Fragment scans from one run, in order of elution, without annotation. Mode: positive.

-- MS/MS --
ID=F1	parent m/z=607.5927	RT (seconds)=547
533.2527   1000 / 534.2588   695 / 535.2657   603 / 460.2326   345 / 461.2393   341 / 536.2700   305 / 177.0932   261 / 181.0365   229 / 535.3167   213 / 339.4059   209
187.9959   201 / 547.2475   201 / 393.2928   197 / 486.2104   193 / 565.2408   193 / 473.2257   189 / 507.2393   189 / 538.2933   189 / 434.2632   185 / 520.2289   181
422.2375   177 / 532.1967   177

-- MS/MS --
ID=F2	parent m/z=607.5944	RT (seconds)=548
533.2539   1000 / 535.2700   584 / 534.2578   237 / 461.2288   175 / 447.2135   171 / 536.2751   160 / 460.2249   129 / 506.2293   118 / 519.2378   85 / 433.2054   76
448.2228   75 / 489.2661   67 / 520.2466   67 / 433.2410   66 / 579.2511   66 / 551.2520   60 / 435.2594   58 / 550.2610   58 / 580.3148   55 / 462.2256   54
431.1859   53 / 477.2332   52

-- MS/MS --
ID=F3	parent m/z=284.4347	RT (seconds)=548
282.2912   1000 / 144.1404   871 / 233.0854   823 / 242.9572   775 / 166.8270   758 / 228.2262   710 / 183.9987   678 / 201.1864   629 / 138.9352   613 / 151.1464   613
247.2341   597 / 248.2426   597

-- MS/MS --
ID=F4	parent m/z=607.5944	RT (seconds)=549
533.2520   1000 / 535.2667   914 / 534.2555   554 / 550.2531   380 / 536.2728   350 / 461.2313   347 / 505.2193   259 / 460.2181   228 / 578.2534   223 / 463.2397   186
489.2556   166 / 537.2751   153 / 462.2290   142 / 477.2248   139 / 491.2279   136 / 519.2362   126 / 503.2420   124 / 434.2410   113 / 565.2823   113 / 605.4104   110
506.2276   104 / 447.2146   103

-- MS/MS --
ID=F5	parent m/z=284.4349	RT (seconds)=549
237.0110   1000 / 247.2525   963 / 97.0649   889 / 222.9245   833 / 268.2974   778 / 251.8352   704 / 266.2935   685 / 265.2444   611

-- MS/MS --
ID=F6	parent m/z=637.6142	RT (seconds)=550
226.9525   1000 / 531.2403   652 / 549.2412   641 / 550.2473   545 / 476.2198   461 / 559.2289   419 / 362.9223   413 / 606.2850   407 / 565.2805   401 / 515.2463   395
486.2451   383 / 634.4196   383 / 500.2181   377 / 579.8174   353 / 632.2363   353 / 626.8047   347 / 550.3292   335 / 605.2711   329 / 340.3002   323 / 430.9201   323
503.2350   317 / 227.9554   311

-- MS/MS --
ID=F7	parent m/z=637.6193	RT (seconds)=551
549.2480   1000 / 515.2388   786 / 531.2369   672 / 591.2544   668 / 559.2383   576 / 606.2717   550 / 362.9268   511 / 605.2795   454 / 550.2628   410 / 532.2382   375
476.2206   340 / 500.2229   327 / 565.2874   323 / 521.2542   319 / 486.2042   310 / 430.9097   306 / 560.2358   306 / 634.4628   306 / 533.2479   284 / 226.9463   279
486.2294   279 / 635.4295   266

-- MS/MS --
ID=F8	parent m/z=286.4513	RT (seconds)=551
284.2941   1000 / 220.9359   483 / 225.7439   424 / 216.8527   407 / 269.1522   407 / 169.1169   364 / 229.0685   347 / 268.3012   330 / 206.0269   322 / 284.3311   271

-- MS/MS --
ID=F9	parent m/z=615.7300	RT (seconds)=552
216.9319   1000 / 226.9484   945 / 333.0681   849 / 163.1289   808 / 243.9350   740 / 577.2888   644 / 175.9986   630 / 574.9747   630 / 164.0655   616 / 613.3287   616
109.1000   603 / 578.2675   603 / 585.3026   603 / 103.0532   589 / 413.2941   589 / 293.0494   575 / 347.2621   575 / 362.9227   575 / 537.7252   575 / 156.0585   562
486.2846   548 / 339.1381   534

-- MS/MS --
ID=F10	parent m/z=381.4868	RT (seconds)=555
109.0995   1000 / 379.2786   764 / 245.1483   548 / 313.0076   548 / 364.0414   548 / 306.2935   538 / 247.8192   527 / 338.3397   516 / 227.7362   506 / 362.8920   506
228.1718   495 / 379.1412   495 / 241.1521   473 / 297.3364   473 / 217.2043   462 / 235.1187   462 / 332.2331   452 / 110.1040   441 / 126.0111   441 / 315.0986   441
378.2661   430 / 304.2098   420

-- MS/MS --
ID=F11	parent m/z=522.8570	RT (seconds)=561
521.3566   1000 / 135.1127   800 / 408.8884   769 / 519.9488   769 / 220.9261   738 / 268.2943   738 / 473.1754   738 / 136.0444   723 / 520.5997   723 / 257.0659   708
325.1341   662 / 421.2275   662 / 471.4414   662 / 503.3327   662 / 270.3110   646 / 504.2349   646 / 519.2994   631 / 161.8454   616 / 283.1842   616 / 317.8987   616
383.2398   616 / 483.0296   616

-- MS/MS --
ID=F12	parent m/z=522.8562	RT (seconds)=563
520.5840   1000 / 226.9592   720 / 459.1748   691 / 269.0900   661 / 133.0991   647 / 288.1546   632 / 304.8974   588 / 485.0958   573 / 383.3059   559 / 519.9759   544
521.3208   500 / 270.3122   485 / 479.3484   456

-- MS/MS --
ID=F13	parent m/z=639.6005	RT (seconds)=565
552.2725   1000 / 508.2787   983 / 450.2899   975 / 637.3071   782 / 579.2601   706 / 535.2691   697 / 492.2191   681 / 536.2707   664 / 637.3845   664 / 407.2193   655
451.2132   655 / 422.2449   605 / 529.2646   605 / 421.2367   597 / 493.2150   588 / 559.2440   555 / 363.9205   538 / 503.2427   538 / 563.2595   538 / 478.3102   530
553.2708   530 / 537.2515   521

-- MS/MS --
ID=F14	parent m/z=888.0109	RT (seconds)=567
609.2710   1000 / 591.2607   379 / 610.2698   354 / 608.2650   267 / 549.2458   212 / 559.2294   190 / 550.2474   144 / 593.2633   124 / 531.2360   123 / 611.2708   123
592.2634   121 / 577.2421   89 / 823.5704   82 / 226.9489   72 / 548.2467   66 / 287.9727   62 / 305.1793   59 / 608.3425   58 / 532.2233   57 / 231.1906   55
885.2456   55 / 707.1011   54

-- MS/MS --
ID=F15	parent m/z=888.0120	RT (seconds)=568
609.2691   1000 / 549.2488   351 / 591.2595   317 / 608.2658   305 / 610.2739   239 / 548.2394   222 / 550.2502   166 / 592.2556   124 / 577.2413   117 / 611.2654   116
592.3077   112 / 531.2421   99 / 503.2421   90 / 226.9536   76 / 541.2932   73 / 593.2776   73 / 216.9172   71 / 551.2564   71 / 560.2527   70 / 612.2662   70
521.2484   69 / 192.1075   60

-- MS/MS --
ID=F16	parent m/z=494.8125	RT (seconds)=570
226.9488   1000 / 362.9218   570 / 242.2838   470 / 386.2338   318 / 313.2744   312 / 321.0858   312 / 385.2280   306 / 493.2467   288 / 294.9338   282 / 227.9558   277
292.9644   277 / 169.0756   265 / 329.2736   247 / 489.8234   247 / 493.2864   241 / 464.2848   218 / 235.1404   212 / 184.8093   206 / 443.3510   206 / 492.5370   171

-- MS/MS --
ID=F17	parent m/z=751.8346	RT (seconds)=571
709.3812   1000 / 710.3859   503 / 711.3831   463 / 712.3814   158 / 552.2794   120 / 749.0868   110 / 749.5443   101 / 713.3907   97 / 441.2542   89 / 260.0736   76
61.9367   70 / 750.0028   70 / 400.1328   68 / 647.7303   68 / 694.3630   68 / 226.9517   66 / 145.0495   65 / 315.2862   65 / 446.3975   64 / 243.0735   61
468.3707   61 / 542.2971   61

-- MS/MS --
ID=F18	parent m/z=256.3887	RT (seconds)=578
70.9374   1000 / 233.0586   961 / 81.9672   923 / 174.8995   884 / 247.8632   884 / 254.1267   884 / 219.1412   846 / 203.8649   827 / 90.1172   808 / 118.8501   788
135.0506   731 / 234.0522   731 / 123.0779   712

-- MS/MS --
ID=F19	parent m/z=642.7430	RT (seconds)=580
226.9477   1000 / 640.4453   848 / 182.1786   785 / 597.6373   722 / 537.2501   683 / 612.3093   671 / 640.4116   645 / 639.9395   633 / 539.6648   607 / 363.0516   595
371.1680   582 / 347.2362   569 / 335.2104   557 / 425.0425   557 / 489.1760   557 / 599.8330   557 / 561.1934   544 / 640.9421   544 / 304.2970   531 / 520.5023   531
522.2611   519 / 110.9743   506

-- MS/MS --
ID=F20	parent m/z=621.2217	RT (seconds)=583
618.4315   1000 / 226.9491   794 / 234.2011   639 / 619.1843   639 / 562.5839   598 / 488.8672   588 / 572.3384   557 / 348.2880   536 / 491.2722   515 / 565.1920   484
333.0640   474 / 618.2539   474 / 619.4297   474 / 221.1332   464 / 312.2440   464 / 462.1254   464 / 618.9285   464 / 227.9433   453 / 308.1439   453 / 573.9342   453
496.2861   443 / 559.2286   443

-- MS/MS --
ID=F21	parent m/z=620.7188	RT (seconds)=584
618.4256   1000 / 270.2749   829 / 617.9502   766 / 226.9484   658 / 254.1454   568 / 133.0875   514 / 618.5457   504 / 384.2217   460 / 603.2139   451 / 172.9731   433
216.9227   414 / 232.1260   414 / 547.1594   414 / 585.3304   414 / 617.2537   414 / 618.3580   414 / 474.2923   405 / 576.3405   405 / 583.8680   405 / 392.1917   397
414.8604   397 / 617.4222   397

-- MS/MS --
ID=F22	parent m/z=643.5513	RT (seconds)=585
584.2194   1000 / 625.2249   910 / 536.2349   843 / 520.2342   820 / 627.2212   820 / 521.1819   809 / 549.1949   775 / 565.2056   753 / 608.8911   730 / 569.2105   708
519.1840   674 / 593.1947   663 / 158.9599   584 / 511.1847   573 / 597.4611   562 / 567.1958   551 / 530.2197   528 / 461.2447   517 / 497.1420   517 / 159.1155   506
528.2111   494 / 555.1987   494

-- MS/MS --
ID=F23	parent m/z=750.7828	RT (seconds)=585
709.3780   1000 / 711.3823   630 / 710.3798   542 / 712.3856   296 / 713.3889   184 / 693.3355   155 / 158.9599   122 / 695.3623   98 / 139.0827   90 / 641.4651   86
320.8676   83 / 90.9918   81 / 226.9529   81 / 493.1174   79 / 370.0718   76 / 447.1202   76 / 654.3342   73 / 718.2010   73 / 399.1894   71 / 161.0944   68
165.0479   68 / 370.3973   68

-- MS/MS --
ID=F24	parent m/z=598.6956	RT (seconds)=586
595.9196   1000 / 596.4294   683 / 226.9485   659 / 418.0850   421 / 210.1139   384 / 592.7535   323 / 587.9111   317 / 596.9310   317 / 362.9283   299 / 544.3803   299
566.2291   293 / 270.8818   287 / 359.2588   281 / 417.0604   281 / 546.3226   281 / 255.3207   275 / 285.0088   275 / 311.1395   275 / 385.2369   275 / 424.8987   275
562.2826   275 / 578.5776   275

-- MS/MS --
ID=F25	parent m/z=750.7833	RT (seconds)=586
709.3799   1000 / 711.3766   638 / 712.3793   436 / 710.3846   398 / 747.8605   146 / 695.3665   118 / 713.3907   118 / 681.2304   116 / 455.2736   109 / 159.0730   98
238.2227   96 / 382.8271   91 / 708.9429   91 / 226.9486   89 / 351.0804   87 / 693.3549   85 / 258.7212   82 / 227.9457   80 / 294.9325   80 / 331.1498   78
333.2060   78 / 493.7191   78

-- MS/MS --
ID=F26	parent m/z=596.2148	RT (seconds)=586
226.9501   1000 / 390.9441   786 / 215.1476   728 / 154.0713   714 / 282.1239   686 / 357.3342   657 / 438.2873   643 / 235.1264   614 / 184.8876   600 / 380.7743   600
420.0768   600 / 230.1147   585 / 244.8494   585 / 272.1900   585 / 289.1622   585 / 289.9206   571 / 351.7481   571 / 461.8907   571 / 577.2908   571 / 594.1134   571
166.1543   557 / 532.0188   557

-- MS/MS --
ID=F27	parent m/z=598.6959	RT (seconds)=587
595.3776   1000 / 595.9215   563 / 187.0067   534 / 529.2965   524 / 221.1341   456 / 596.3150   447 / 290.2868   437 / 158.9627   427 / 590.0684   427 / 517.3663   418
584.4654   418 / 587.0176   418 / 595.9652   418 / 362.9177   408 / 459.2820   408 / 595.8389   408 / 596.2689   398 / 285.2441   388 / 580.2495   388 / 131.0800   379
311.2434   379 / 419.8325   379

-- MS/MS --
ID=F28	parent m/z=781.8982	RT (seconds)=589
693.4164   1000 / 469.2741   720 / 694.4160   467 / 764.5045   455 / 763.4885   439 / 470.2763   368 / 542.3053   361 / 226.9501   330 / 373.1095   312 / 612.3936   274
301.0866   268 / 425.2145   255 / 644.3837   249 / 541.2996   224 / 185.0386   215 / 641.3847   215 / 772.5780   215 / 385.1773   209 / 495.1613   209 / 499.2431   199
766.5027   193 / 442.8621   190

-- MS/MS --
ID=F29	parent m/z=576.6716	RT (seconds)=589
226.9477   1000 / 574.4592   891 / 574.3092   726 / 574.3916   712 / 573.9538   671 / 304.2945   658 / 371.1734   658 / 542.2328   644 / 373.1753   617 / 571.3207   617
440.8778   603 / 495.6839   603 / 329.1143   589 / 359.2172   589 / 158.9626   575 / 304.3210   575 / 439.7672   575 / 565.3863   575 / 573.8969   575 / 241.8479   562
378.9012   562 / 541.8391   548

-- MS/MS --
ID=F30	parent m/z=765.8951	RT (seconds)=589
158.9633   1000 / 285.2380   941 / 498.8864   853 / 469.2813   843 / 470.2740   627 / 538.3156   627 / 165.1350   588 / 424.8863   559 / 501.2057   529 / 690.4272   520
737.5968   520 / 764.3605   520 / 135.1176   510 / 138.9866   510 / 353.2535   490 / 147.1152   481 / 226.9516   481 / 243.9877   451 / 522.5882   451 / 127.0451   441
762.7795   441 / 654.4875   431

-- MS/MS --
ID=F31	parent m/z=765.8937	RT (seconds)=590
537.3151   1000 / 285.2462   797 / 470.2816   582 / 469.2771   569 / 220.9301   544 / 566.8914   494 / 226.9485   443 / 538.3163   443 / 539.2909   380 / 441.2964   316
492.3192   316 / 174.9602   304 / 261.0053   304 / 291.2744   304 / 326.2801   304 / 524.3280   304 / 492.8883   297 / 762.4510   297 / 151.1147   291 / 507.2202   291
537.1457   291 / 232.2114   285

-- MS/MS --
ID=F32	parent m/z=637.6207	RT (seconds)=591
559.2708   1000 / 619.2907   353 / 560.2725   343 / 226.9496   291 / 587.2631   281 / 620.2980   237 / 588.2662   229 / 473.2280   220 / 503.2404   179 / 362.9243   169
500.2197   161 / 517.2262   145 / 486.2094   133 / 513.2251   129 / 518.2386   128 / 407.2260   125 / 476.2194   120 / 504.2405   119 / 573.2501   117 / 561.2769   115
578.2881   115 / 531.2391   113

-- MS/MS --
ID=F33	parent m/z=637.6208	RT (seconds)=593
559.2696   1000 / 619.2897   940 / 560.2729   605 / 587.2648   373 / 620.2965   245 / 545.2509   244 / 503.2383   158 / 561.2736   149 / 531.2361   119 / 430.9113   118
486.2099   112 / 588.2652   108 / 573.2471   102 / 473.2341   95 / 549.2826   93 / 578.2856   92 / 485.2314   87 / 546.2532   86 / 422.2451   85 / 226.9502   84
535.2704   71 / 550.2849   69

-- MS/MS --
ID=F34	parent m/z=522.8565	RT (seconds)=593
270.3122   1000 / 185.8818   985 / 496.6947   739 / 149.0596   724 / 317.9095   724 / 450.3367   724 / 220.9387   696 / 295.3017   681 / 519.5634   667 / 504.6149   652
252.8766   638 / 520.8204   638 / 115.0310   623 / 338.1274   579 / 185.0391   565 / 282.3111   565 / 289.2604   551 / 493.4583   551 / 510.8469   551 / 177.0983   536
333.9256   522 / 493.3965   522

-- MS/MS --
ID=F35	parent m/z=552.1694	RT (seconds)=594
412.0450   1000 / 160.0809   797 / 184.9958   797 / 549.6204   797 / 130.9592   765 / 243.1649   765 / 318.0621   765 / 404.9271   750 / 543.3779   750 / 191.1406   734
525.3029   719 / 416.8695   703 / 196.9444   688 / 210.1284   688 / 413.0594   688 / 349.9703   672 / 484.7499   672 / 508.4437   672 / 267.2036   656 / 453.2973   656
550.3282   656 / 102.0618   641

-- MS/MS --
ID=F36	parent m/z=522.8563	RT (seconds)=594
388.8421   1000 / 520.5901   776 / 456.8380   635 / 243.1838   626 / 389.8554   607 / 494.2683   589 / 271.3245   533 / 520.3211   514 / 364.2092   505 / 489.3130   505
226.9524   495 / 464.5209   486 / 324.0772   476 / 458.6728   476 / 463.1795   476 / 179.0368   467 / 184.8867   458 / 382.7616   458 / 284.7775   448 / 502.7401   439
437.9964   430 / 507.5341   430

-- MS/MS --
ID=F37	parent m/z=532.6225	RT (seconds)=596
395.2213   1000 / 530.3790   1000 / 529.8901   939 / 521.8759   891 / 529.3646   781 / 452.2936   757 / 133.0842   671 / 327.1967   671 / 448.2404   647 / 210.1167   622
452.3740   622 / 362.9224   610 / 380.2812   610 / 521.3652   610 / 287.7934   598 / 530.6930   586 / 336.7638   561 / 395.7267   549 / 457.2326   549 / 195.9459   537
461.8093   537 / 294.9324   525

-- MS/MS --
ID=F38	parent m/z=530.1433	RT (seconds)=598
521.3582   1000 / 527.3953   803 / 357.2659   778 / 528.5539   704 / 327.9418   667 / 123.1130   654 / 346.7870   593 / 151.1436   580 / 173.1510   580 / 184.8927   568
226.9460   555 / 410.0918   555 / 278.2168   543 / 188.0990   506 / 325.7870   506 / 528.2429   494 / 343.1910   481 / 522.8649   481 / 523.3792   481 / 254.1421   469
133.0622   457 / 259.0889   457

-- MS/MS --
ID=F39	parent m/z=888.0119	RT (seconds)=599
609.2693   1000 / 549.2466   405 / 610.2729   312 / 591.2571   286 / 608.2600   206 / 592.2584   156 / 548.2372   133 / 550.2488   116 / 559.2324   100 / 611.2758   96
531.2375   88 / 536.2357   87 / 577.2438   72 / 560.2303   55 / 475.2161   43

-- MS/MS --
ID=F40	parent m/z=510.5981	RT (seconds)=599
508.5799   1000 / 133.0831   145 / 185.1283   130 / 242.9197   113 / 226.2550   110 / 270.3187   110 / 499.3497   110 / 155.1078   105 / 314.1422   105 / 378.8043   105
487.8035   105 / 499.8568   105 / 413.3747   103 / 508.3457   103 / 261.1270   100 / 399.2334   100 / 406.8029   100 / 507.3160   100 / 359.2284   98 / 503.2032   98
341.3325   95 / 462.1429   95

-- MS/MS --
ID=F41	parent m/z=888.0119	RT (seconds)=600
609.2703   1000 / 610.2731   471 / 591.2566   332 / 549.2462   281 / 608.2622   267 / 592.2648   143 / 550.2564   103 / 531.2419   89 / 559.2324   88 / 548.2404   68
611.2770   58 / 521.2485   53 / 532.2373   48 / 449.2314   45 / 536.2387   42

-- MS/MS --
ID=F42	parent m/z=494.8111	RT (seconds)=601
226.9464   1000 / 471.7790   881 / 181.0337   791 / 376.8091   687 / 187.1891   672 / 373.1680   672 / 455.7835   672 / 380.1032   642 / 430.3261   642 / 217.0814   597
356.9095   567 / 175.9142   552 / 270.3190   552 / 288.1145   552 / 294.9388   552 / 367.2073   552 / 492.2520   537 / 310.7732   522 / 376.9714   522 / 369.2054   508
288.9348   418

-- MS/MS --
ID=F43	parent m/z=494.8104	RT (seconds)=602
226.9461   1000 / 169.0315   517 / 362.9187   517 / 288.2325   458 / 158.9702   441 / 144.0758   407 / 492.5262   390 / 186.1776   381 / 205.1625   373 / 306.1810   373
212.2276   364 / 373.8715   364 / 394.4336   364 / 489.8010   364 / 239.0834   356 / 296.1400   356 / 423.2762   356 / 455.0062   356 / 117.0672   347 / 165.0941   339
167.0352   331 / 242.2876   331

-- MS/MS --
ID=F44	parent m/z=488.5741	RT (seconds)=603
464.6527   1000 / 226.9481   929 / 218.9231   843 / 415.9717   786 / 402.3603   757 / 485.7225   729 / 421.7951   700 / 485.3411   700 / 410.4790   686 / 477.8481   657
486.3438   657 / 351.7030   643 / 486.8546   628 / 434.4339   614 / 477.3437   614 / 122.0644   600 / 179.0817   600 / 485.3761   600 / 341.2221   586 / 486.4902   586
133.0807   571 / 277.1560   571

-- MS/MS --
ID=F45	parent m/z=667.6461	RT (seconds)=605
566.2839   1000 / 593.2751   591 / 549.2848   587 / 594.2747   543 / 567.2913   531 / 503.2460   481 / 522.2975   440 / 422.2436   425 / 465.2267   425 / 466.2339   404
576.2696   384 / 575.2617   340 / 504.2431   336 / 550.2863   315 / 448.2575   299 / 565.2779   286 / 551.2753   280 / 649.3043   274 / 650.3048   259 / 521.2842   253
665.4620   228 / 651.2944   209

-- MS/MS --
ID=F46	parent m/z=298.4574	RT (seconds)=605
184.8895   1000 / 102.0738   550 / 122.0953   450 / 179.1350   438

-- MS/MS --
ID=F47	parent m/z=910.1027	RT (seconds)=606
631.2531   1000 / 362.9284   750 / 226.9517   744 / 613.2521   468 / 632.2474   356 / 824.8381   330 / 430.9128   319 / 795.5359   314 / 388.8579   308 / 654.2232   308
173.1199   303 / 556.2408   298 / 146.0481   293 / 907.3690   293 / 396.1149   277 / 788.7542   266 / 585.7839   261 / 200.9549   245 / 770.8596   245 / 536.1666   239
570.4557   239 / 615.2520   239

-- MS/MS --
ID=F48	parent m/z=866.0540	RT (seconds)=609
226.9492   1000 / 550.4840   390 / 308.2074   356 / 699.0973   342 / 233.0884   329 / 249.1619   308 / 300.0117   308 / 863.3948   308 / 294.9327   301 / 320.8727   301
755.7460   301 / 800.1111   288 / 374.9805   281 / 673.7834   281 / 796.5411   281 / 808.2703   281 / 115.0332   274 / 256.9163   274 / 618.5388   274 / 659.2512   274
660.7806   274 / 670.3068   274

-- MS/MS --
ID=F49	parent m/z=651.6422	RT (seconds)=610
559.2697   1000 / 633.3090   534 / 503.2389   528 / 473.2261   373 / 578.2757   361 / 560.2792   358 / 561.2843   352 / 579.3036   324 / 587.2581   256 / 634.3066   256
521.2461   228 / 648.4607   228 / 422.2537   225 / 648.3391   216 / 551.2817   213 / 430.9134   207 / 649.9150   207 / 550.3013   201 / 562.2677   188 / 577.2874   188
649.3445   188 / 580.3040   185

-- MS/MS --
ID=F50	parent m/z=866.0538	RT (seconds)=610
226.9509   1000 / 430.9249   676 / 526.8184   518 / 498.8970   463 / 283.2516   454 / 388.0542   444 / 463.3420   426 / 332.2010   417 / 143.0460   407 / 265.9791   398
283.0477   398 / 736.3337   389 / 760.7375   389 / 314.2697   380 / 567.1533   380 / 487.2316   370 / 525.3124   370 / 836.6124   370 / 436.0245   361 / 578.2192   361
622.2559   361 / 728.7841   361

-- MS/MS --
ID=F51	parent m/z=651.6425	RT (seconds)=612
559.2697   1000 / 560.2723   500 / 633.3054   343 / 587.2653   239 / 634.3083   236 / 549.2827   157 / 578.2862   138 / 579.2915   119 / 561.2742   114 / 588.2671   105
422.2440   102 / 577.2748   94 / 474.2381   92 / 485.2268   87 / 473.2307   83 / 550.2903   81 / 503.2437   79 / 486.2207   71 / 460.2249   71 / 226.9502   69
407.2227   67 / 476.2179   65

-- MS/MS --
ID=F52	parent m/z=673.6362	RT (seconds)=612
599.2609   1000 / 600.2657   587 / 609.2524   465 / 627.2541   465 / 655.2960   409 / 633.3127   405 / 583.2582   394 / 628.2619   394 / 537.2205   312 / 555.2357   301
642.4346   212 / 601.2773   208 / 516.2584   193 / 521.1890   190 / 521.2753   178 / 550.1949   178 / 192.1021   175 / 510.2361   171 / 599.3219   171 / 607.4304   171
562.2932   167 / 581.1225   160

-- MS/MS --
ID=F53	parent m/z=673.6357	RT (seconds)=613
599.2556   1000 / 600.2599   715 / 226.9463   697 / 601.2784   477 / 655.2983   446 / 627.2542   411 / 537.2217   383 / 628.2635   369 / 629.2576   321 / 670.4582   303
671.3944   265 / 487.4081   261 / 499.2081   254 / 633.3020   251 / 555.2742   247 / 416.2357   223 / 117.0026   216 / 583.2673   216 / 609.2479   202 / 584.2709   199
275.2084   195 / 472.9373   192

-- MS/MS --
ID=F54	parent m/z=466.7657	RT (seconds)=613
172.1108   1000 / 328.9338   981 / 265.9690   962 / 133.0647   865 / 430.2926   846 / 195.9626   789 / 380.8518   769 / 397.2361   769 / 408.4097   731 / 434.2143   731
147.0452   712 / 242.2751   712 / 243.2888   712 / 464.0783   693 / 464.2755   693 / 362.9337   673 / 399.1932   673 / 401.1440   673

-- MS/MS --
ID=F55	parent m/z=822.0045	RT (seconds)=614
226.9486   1000 / 243.9428   394 / 513.2374   371 / 785.5325   364 / 384.7253   356 / 551.7352   356 / 653.3477   348 / 819.0873   348 / 158.9613   341 / 277.9749   341
753.2692   341 / 362.8996   333 / 347.2581   326 / 592.8114   326 / 758.8607   326 / 589.3188   303 / 327.2975   295 / 372.3262   288 / 559.2573   288 / 633.3053   288
702.8948   288 / 514.8680   280

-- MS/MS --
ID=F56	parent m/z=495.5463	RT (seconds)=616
226.9497   1000 / 413.2568   382 / 415.2697   358 / 294.9413   343 / 242.2841   304 / 273.9190   294 / 288.9201   250 / 393.4496   235 / 240.9572   230 / 252.9762   225
301.1460   225 / 429.6773   225 / 362.9211   221 / 479.0969   221 / 382.8577   216 / 428.7471   216 / 158.9682   211 / 373.8939   211 / 230.7456   206 / 493.3117   206
243.2855   201 / 426.7863   201

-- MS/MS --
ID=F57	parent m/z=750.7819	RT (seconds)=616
709.3794   1000 / 710.3829   604 / 711.3781   485 / 712.3806   223 / 226.9489   80 / 693.3509   56 / 713.3841   52 / 653.3352   50 / 413.2605   47 / 362.9211   44
748.8578   42 / 158.9599   41 / 695.3534   40

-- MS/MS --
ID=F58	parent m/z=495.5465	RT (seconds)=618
226.9489   1000 / 413.2597   359 / 158.9624   233 / 362.9194   218 / 490.8267   158 / 261.0142   149 / 493.5547   135 / 270.9501   132 / 227.9522   129 / 415.2692   129
168.1605   127 / 282.3073   127 / 115.1097   124 / 489.7957   124 / 238.9046   118 / 281.0416   118 / 294.9359   115 / 422.3226   115 / 463.3194   115 / 129.9840   112
311.8011   112 / 190.8708   109

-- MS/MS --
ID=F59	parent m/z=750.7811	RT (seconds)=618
709.3788   1000 / 711.3812   623 / 710.3823   565 / 712.3787   244 / 713.3858   61 / 413.2709   49 / 695.3492   48 / 693.3495   46

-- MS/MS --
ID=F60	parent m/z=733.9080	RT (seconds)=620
731.4852   1000 / 226.9498   698 / 430.9158   605 / 142.9340   496 / 712.1623   471 / 498.3948   445 / 560.7925   437 / 151.0313   429 / 211.9348   412 / 499.3835   412
107.0830   404 / 509.7815   387 / 177.1565   361 / 229.0835   353 / 451.3717   353 / 664.2719   353 / 698.4813   353 / 714.8197   353 / 297.0378   345 / 302.2212   345
498.4832   345 / 730.3895   345

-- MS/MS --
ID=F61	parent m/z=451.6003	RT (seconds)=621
413.2664   1000 / 414.2714   210 / 185.2370   170 / 419.7472   167 / 126.8727   158 / 389.8399   155 / 190.9869   152 / 412.9872   146 / 327.1110   140 / 217.9179   137
392.2519   137 / 216.1825   134 / 269.8745   134 / 449.1906   134 / 90.9731   131 / 385.2179   128 / 434.3851   128 / 329.1763   125 / 371.1530   125 / 351.7934   122
357.3723   122 / 375.2891   122

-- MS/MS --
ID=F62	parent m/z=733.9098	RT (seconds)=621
226.9458   1000 / 430.9041   894 / 362.9282   882 / 731.9995   729 / 295.1722   706 / 550.7552   635 / 664.9604   623 / 130.1569   612 / 413.3027   612 / 578.9997   612
620.9069   600 / 430.0169   577 / 645.5199   577 / 306.8050   553 / 413.2663   553 / 250.8516   541 / 186.0666   529 / 451.3767   506 / 731.5718   506 / 184.8851   494
244.1622   482 / 645.1913   482

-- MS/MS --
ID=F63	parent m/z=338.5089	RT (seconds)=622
321.3167   1000 / 322.3156   654 / 303.3052   557 / 205.1884   498 / 184.1689   418 / 240.2312   299 / 223.2401   291 / 142.1195   274 / 125.1329   261 / 121.1016   249
254.8540   245 / 156.1419   232 / 211.2001   232 / 222.9132   224 / 198.1839   219 / 323.3227   219 / 128.1112   215 / 181.1651   211 / 293.7860   211 / 179.1833   207
261.2597   207 / 153.1665   203

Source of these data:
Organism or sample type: Cyanobacteria
Acquired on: maXis
Preparation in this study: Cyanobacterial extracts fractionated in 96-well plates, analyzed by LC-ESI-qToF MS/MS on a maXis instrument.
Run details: method: LC-ESI-qToF MS/MS, maXis
Dataset: Cyanobacteria
MassIVE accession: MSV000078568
